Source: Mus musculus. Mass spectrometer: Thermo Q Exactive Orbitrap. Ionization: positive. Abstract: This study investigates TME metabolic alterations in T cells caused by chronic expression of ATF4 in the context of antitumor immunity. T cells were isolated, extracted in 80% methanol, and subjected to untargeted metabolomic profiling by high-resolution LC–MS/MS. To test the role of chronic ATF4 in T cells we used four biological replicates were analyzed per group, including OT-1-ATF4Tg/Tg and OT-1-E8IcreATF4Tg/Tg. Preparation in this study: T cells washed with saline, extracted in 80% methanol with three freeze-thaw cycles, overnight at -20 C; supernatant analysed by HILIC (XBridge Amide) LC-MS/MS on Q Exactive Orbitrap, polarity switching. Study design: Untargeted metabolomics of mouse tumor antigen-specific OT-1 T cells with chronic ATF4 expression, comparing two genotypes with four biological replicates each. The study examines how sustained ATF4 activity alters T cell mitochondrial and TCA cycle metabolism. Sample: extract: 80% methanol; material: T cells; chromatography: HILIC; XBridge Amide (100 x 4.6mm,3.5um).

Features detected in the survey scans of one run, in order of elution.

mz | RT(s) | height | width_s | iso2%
222.0547 | 446 | 2.6e5 | 44 | -
225.0717 | 446 | 1.9e5 | 42 | -
434.3117 | 446 | 1.8e5 | 30 | -
200.0227 | 446 | 1.7e5 | 42 | -
228.1703 | 446 | 7.9e4 | 12 | -
184.0453 | 446 | 7.9e4 | 44 | -
140.0013 | 446 | 6.1e4 | 47 | -
116.1069 | 446 | 5.5e4 | 19 | -
206.0271 | 446 | 3.8e4 | 22 | -
188.8254 | 446 | 3.7e4 | 32 | -
210.1002 | 446 | 3.5e4 | 30 | -
218.9429 | 447 | 2.5e5 | 29 | -
202.9690 | 447 | 1.6e5 | 29 | -
234.9167 | 447 | 1.1e5 | 25 | -
237.9785 | 447 | 8.1e4 | 29 | -
222.0050 | 447 | 7.0e4 | 27 | -
183.0612 | 447 | 6.5e4 | 47 | -
153.0898 | 447 | 6.3e4 | 25 | -
104.1070 | 447 | 6.3e4 | 56 | -
274.2371 | 447 | 5.7e4 | 8 | -
152.8881 | 447 | 3.2e4 | 20 | -
189.0869 | 447 | 3.0e4 | 12 | -
262.9774 | 447 | 3.0e4 | 12 | -
208.0747 | 447 | 2.5e4 | 12 | -
130.1057 | 447 | 2.5e4 | 14 | -
195.1489 | 447 | 2.5e4 | 22 | -
125.1073 | 449 | 7.8e4 | 32 | -
184.1807 | 449 | 4.0e4 | 84 | -
435.3684 | 449 | 3.5e4 | 41 | -
240.1338 | 449 | 2.4e4 | 14 | -
213.1131 | 449 | 2.0e4 | 10 | -
205.0969 | 451 | 2.3e5 | 20 | -
206.0772 | 451 | 1.5e5 | 56 | -
114.8926 | 451 | 1.3e5 | 39 | -
285.2167 | 451 | 9.9e4 | 14 | -
276.1257 | 451 | 5.6e4 | 7 | -
166.0514 | 451 | 5.5e4 | 30 | -
60.0640 | 451 | 4.8e4 | 56 | -
196.9610 | 451 | 3.6e4 | 25 | -
116.8909 | 451 | 3.0e4 | 27 | -
267.2064 | 451 | 2.9e4 | 12 | -
203.1023 | 451 | 2.7e4 | 10 | -
342.1803 | 451 | 2.7e4 | 15 | -
132.0967 | 453 | 4.5e5 | 54 | -
198.0871 | 453 | 2.2e5 | 12 | -
132.0659 | 453 | 2.0e5 | 103 | -
132.1182 | 453 | 1.0e5 | 29 | -
260.0436 | 453 | 2.7e4 | 17 | -
224.0876 | 453 | 2.4e4 | 25 | -
300.9455 | 453 | 2.3e4 | 19 | -
132.0843 | 454 | 1.2e5 | 39 | -
160.9012 | 454 | 1.2e5 | 24 | -
208.0134 | 454 | 8.1e4 | 34 | -
180.9872 | 454 | 4.2e4 | 42 | -
326.2429 | 454 | 3.8e4 | 12 | -
138.9194 | 454 | 3.8e4 | 24 | -
161.9926 | 454 | 3.8e4 | 32 | -
220.9410 | 454 | 3.7e4 | 29 | -
190.0861 | 454 | 2.9e4 | 17 | -
142.1223 | 454 | 2.8e4 | 32 | -
297.2167 | 454 | 2.7e4 | 8 | -
278.9527 | 454 | 2.3e4 | 17 | -
139.0501 | 456 | 3.9e5 | 15 | -
188.1279 | 456 | 3.6e5 | 22 | -
148.0966 | 456 | 3.3e5 | 20 | -
202.1547 | 456 | 2.3e5 | 24 | -
257.2220 | 456 | 1.3e5 | 12 | -
260.2463 | 456 | 6.3e4 | 15 | -
365.8056 | 456 | 2.9e4 | 7 | -
192.0394 | 458 | 1.2e5 | 22 | -
246.1808 | 458 | 9.7e4 | 19 | -
132.1203 | 458 | 9.1e4 | 12 | -
176.8750 | 458 | 6.4e4 | 22 | -
216.1955 | 458 | 3.9e4 | 10 | -
155.1542 | 458 | 3.7e4 | 22 | -
212.1390 | 458 | 2.8e4 | 19 | -
180.1017 | 459 | 6.0e4 | 24 | -
247.1662 | 459 | 5.3e4 | 34 | -
123.0790 | 459 | 2.4e4 | 14 | -
326.2795 | 461 | 3.3e5 | 10 | -
219.0972 | 461 | 4.2e4 | 8 | -
111.0915 | 461 | 3.0e4 | 10 | -
140.0816 | 461 | 2.9e4 | 32 | -
286.2483 | 461 | 2.8e4 | 36 | -
225.1958 | 463 | 5.3e5 | 15 | -
173.1647 | 463 | 1.6e5 | 14 | -
94.9296 | 463 | 1.4e5 | 25 | -
132.1132 | 463 | 9.5e4 | 52 | -
130.1422 | 463 | 2.5e4 | 22 | -
237.1229 | 463 | 2.3e4 | 15 | -
146.1588 | 464 | 7.7e4 | 25 | -
135.0845 | 464 | 2.8e4 | 71 | -
208.1806 | 466 | 9.6e4 | 15 | -
148.0602 | 466 | 8.7e4 | 7 | -
257.1855 | 466 | 8.5e4 | 19 | -
112.1121 | 466 | 6.9e4 | 108 | -
223.1801 | 466 | 6.2e4 | 14 | -
189.9874 | 468 | 4.5e5 | 8 | -
205.9614 | 468 | 4.5e5 | 7 | -
319.0295 | 468 | 3.3e5 | 10 | -
356.9853 | 468 | 1.4e5 | 7 | -
174.0136 | 468 | 1.3e5 | 7 | -
341.0114 | 468 | 9.8e4 | 8 | -
146.1710 | 468 | 6.4e4 | 37 | -
146.1593 | 468 | 5.9e4 | 19 | -
431.3868 | 468 | 5.8e4 | 24 | -
189.0867 | 468 | 4.0e4 | 14 | -
313.2479 | 468 | 3.7e4 | 24 | -
205.1180 | 468 | 3.6e4 | 29 | -
132.0778 | 468 | 3.0e4 | 19 | -
316.2720 | 470 | 5.5e5 | 12 | -
132.0967 | 470 | 5.3e5 | 29 | -
203.1388 | 470 | 3.2e5 | 98 | -
386.2463 | 470 | 1.2e5 | 12 | -
271.2011 | 470 | 1.0e5 | 20 | -
631.5354 | 470 | 9.5e4 | 12 | -
155.0813 | 470 | 8.1e4 | 465 | -
295.2486 | 470 | 7.6e4 | 8 | -
260.2218 | 470 | 6.3e4 | 8 | -
308.2173 | 470 | 5.3e4 | 15 | -
146.1603 | 470 | 5.0e4 | 10 | -
314.2067 | 470 | 5.0e4 | 8 | -
156.1494 | 470 | 3.6e4 | 27 | -
242.1746 | 470 | 2.7e4 | 14 | -
132.0975 | 471 | 4.8e5 | 12 | -
236.1488 | 471 | 2.1e5 | 15 | -
273.2169 | 471 | 2.0e5 | 10 | -
118.0823 | 471 | 1.0e5 | 17 | -
255.1698 | 471 | 8.3e4 | 17 | -
243.2063 | 471 | 7.4e4 | 10 | -
292.2378 | 471 | 7.2e4 | 8 | -
299.2324 | 471 | 4.2e4 | 30 | -
231.1236 | 471 | 2.7e4 | 17 | -
228.1703 | 473 | 3.6e5 | 8 | -
373.3057 | 473 | 3.5e5 | 8 | -
517.4695 | 473 | 3.2e5 | 12 | -
302.2563 | 473 | 2.2e5 | 8 | -
285.2167 | 473 | 1.5e5 | 10 | -
326.2429 | 473 | 6.9e4 | 8 | -
370.1997 | 473 | 6.4e4 | 10 | -
230.1860 | 473 | 5.2e4 | 10 | -
282.2170 | 473 | 4.8e4 | 8 | -
186.1122 | 473 | 4.5e4 | 160 | -
213.1595 | 473 | 4.3e4 | 76 | -
152.0473 | 473 | 4.0e4 | 49 | -
110.0964 | 473 | 3.2e4 | 19 | -
106.0685 | 473 | 2.9e4 | 27 | -
231.2177 | 473 | 2.7e4 | 17 | -
139.0975 | 473 | 2.3e4 | 12 | -
366.2980 | 475 | 3.3e5 | 13 | -
284.2327 | 475 | 2.5e5 | 8 | -
359.2901 | 475 | 2.4e5 | 12 | -
177.1020 | 475 | 2.4e5 | 7 | -
215.1751 | 475 | 2.0e5 | 8 | -
160.0755 | 475 | 1.8e5 | 10 | -
397.3335 | 475 | 1.7e5 | 10 | -
225.2322 | 475 | 1.3e5 | 8 | -
315.7800 | 475 | 1.3e5 | 10 | -
128.1068 | 475 | 1.1e5 | 12 | -
617.5207 | 475 | 1.1e5 | 7 | -
330.2928 | 475 | 8.1e4 | 7 | -
362.3601 | 475 | 7.5e4 | 8 | -
298.2484 | 475 | 6.8e4 | 14 | -
345.2745 | 475 | 6.2e4 | 17 | -
270.2173 | 475 | 6.1e4 | 12 | -
301.2117 | 475 | 6.0e4 | 15 | -
176.0655 | 475 | 5.2e4 | 32 | -
421.3777 | 475 | 4.9e4 | 7 | -
399.3306 | 475 | 4.8e4 | 8 | -
263.9198 | 475 | 4.6e4 | 19 | -
143.1176 | 475 | 4.0e4 | 59 | -
222.1121 | 475 | 3.9e4 | 45 | -
227.1749 | 475 | 3.9e4 | 27 | -
176.1279 | 475 | 3.5e4 | 19 | -
256.1749 | 475 | 3.4e4 | 121 | -
251.1500 | 475 | 3.4e4 | 44 | -
343.2583 | 475 | 3.0e4 | 7 | -
201.1595 | 475 | 3.0e4 | 22 | -
122.0635 | 475 | 2.7e4 | 25 | -
229.1907 | 476 | 4.4e5 | 8 | -
132.1185 | 476 | 1.2e5 | 8 | -
102.0913 | 476 | 1.2e5 | 110 | -
213.1959 | 476 | 1.1e5 | 10 | -
118.0824 | 476 | 1.0e5 | 73 | -
183.1492 | 476 | 8.6e4 | 12 | -
242.1860 | 476 | 7.2e4 | 7 | -
311.2324 | 476 | 6.6e4 | 17 | -
132.1422 | 476 | 5.1e4 | 32 | -
283.2011 | 476 | 4.6e4 | 20 | -
247.9460 | 476 | 4.1e4 | 15 | -
731.5875 | 476 | 4.1e4 | 8 | -
216.1591 | 476 | 3.8e4 | 29 | -
252.2430 | 478 | 1.4e5 | 7 | -
211.1802 | 478 | 1.2e5 | 8 | -
227.2479 | 478 | 4.9e4 | 10 | -
172.1694 | 480 | 9.5e4 | 10 | -
166.0724 | 480 | 8.1e4 | 17 | -
250.1909 | 480 | 5.8e4 | 7 | -
241.1906 | 481 | 4.1e5 | 8 | -
316.2587 | 481 | 1.7e5 | 8 | -
